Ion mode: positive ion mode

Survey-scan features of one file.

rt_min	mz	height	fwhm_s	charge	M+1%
10.75	520.298	2.1e1	4	-	-
10.75	694.417	2.0e1	6	-	-
10.75	130.004	5.1e0	3	-	-
10.75	110.965	4.1e0	4	-	-
10.75	149.957	4.1e0	4	-	-
10.76	335.269	1.5e1	6	-	-
10.78	261.228	1.0e1	3	-	-
10.78	138.989	5.2e0	7	-	-
10.78	101.064	5.1e0	3	-	-
10.78	336.256	4.1e0	6	-	-
10.79	306.892	5.1e0	4	-	-
10.80	110.523	7.1e0	4	-	-
10.80	101.510	6.1e0	7	-	-
10.80	213.906	4.1e0	5	-	-
10.81	201.017	2.0e1	4	-	-
10.82	476.289	4.2e1	8	-	-
10.82	112.966	8.1e0	4	-	-
10.82	110.022	3.8e1	24	-	-
10.82	103.963	4.1e0	3	-	-
10.83	278.221	2.2e1	4	-	-
10.84	303.890	6.1e0	5	-	-
10.85	111.987	1.4e1	4	-	-
10.85	158.008	1.0e1	13	-	-
10.85	101.505	3.6e0	6	-	-
10.87	102.012	3.9e0	4	-	-
10.89	201.012	1.9e1	3	-	-
10.89	112.521	1.6e1	5	-	-
10.89	140.973	5.1e0	5	-	-
10.90	145.959	1.7e1	6	-	-
10.90	142.985	1.1e1	3	-	-
10.92	182.988	3.3e1	4	-	-
10.92	139.994	3.3e1	11	-	-
10.93	113.017	1.8e1	14	-	-
10.93	111.985	1.6e1	5	-	-
10.95	115.968	2.7e1	8	-	-
10.95	112.524	1.1e1	3	-	-
10.95	101.510	7.1e0	7	-	-
10.95	100.017	7.0e0	4	-	-
10.97	112.961	1.1e1	4	-	-
10.97	331.133	6.1e0	3	-	-
10.98	102.093	1.2e1	3	-	-
10.98	169.981	1.2e1	7	-	-
10.99	143.967	2.9e1	12	-	-
11.00	128.957	2.8e1	11	-	-
11.01	145.963	1.0e1	5	-	-
11.01	527.242	8.1e0	6	-	-
11.01	102.129	4.7e0	7	-	-
11.01	102.036	4.1e0	4	-	-
11.01	138.999	3.6e0	4	-	-
11.02	155.006	2.2e1	4	-	-
11.02	163.993	7.1e0	6	-	-
11.03	114.974	5.8e0	11	-	-
11.03	117.975	5.1e0	4	-	-
11.04	144.979	4.4e0	7	-	-
11.04	278.235	1.1e1	5	-	-
11.04	101.512	6.1e0	5	-	-
11.06	479.302	1.9e1	8	-	-
11.07	100.014	9.1e0	8	-	-
11.08	139.993	3.6e1	6	-	-
11.08	117.966	1.2e1	3	-	-
11.08	635.230	8.1e0	3	-	-
11.08	291.201	6.1e0	6	-	-
11.09	159.974	1.2e1	3	-	-
11.09	130.967	2.2e1	5	-	-
11.09	127.977	6.1e0	3	-	-
11.10	101.069	7.1e0	5	-	-
11.11	115.972	2.2e1	5	-	-
11.11	101.015	7.1e0	4	-	-
11.11	107.071	5.1e0	4	-	-
11.12	469.230	4.1e0	3	-	-
11.14	130.974	2.1e1	3	-	-
11.14	241.897	1.8e1	8	-	-
11.14	107.076	4.1e0	6	-	-
11.14	101.012	3.1e0	5	-	-
11.15	412.230	6.1e0	4	-	-
11.16	144.988	1.0e1	5	-	-
11.16	262.887	4.1e0	3	-	-
11.17	102.094	1.4e1	5	-	-
11.17	558.178	4.1e0	6	-	-
11.18	201.020	2.4e1	7	-	-
11.18	154.996	2.3e1	6	-	-
11.18	243.892	1.1e1	4	-	-
11.19	172.976	4.1e0	4	-	-
11.20	117.960	1.0e1	4	-	-
11.20	111.524	3.4e1	11	-	-
11.20	101.079	8.1e0	6	-	-
11.21	334.262	1.9e1	6	-	-
11.21	102.098	1.5e1	10	-	-
11.21	145.974	1.1e1	3	-	-
11.21	498.312	3.4e0	5	-	-
11.22	186.966	2.9e1	9	-	-
11.22	242.895	4.1e0	3	-	-
11.23	353.286	2.5e1	4	-	-
11.23	113.019	1.8e1	3	-	-
11.23	494.335	5.1e0	7	-	-
11.24	619.291	7.1e0	2	-	-
11.25	111.989	1.4e1	5	-	-
11.25	184.001	5.1e0	3	-	-
11.25	244.898	3.0e0	4	-	-
11.25	241.891	1.8e1	4	-	-
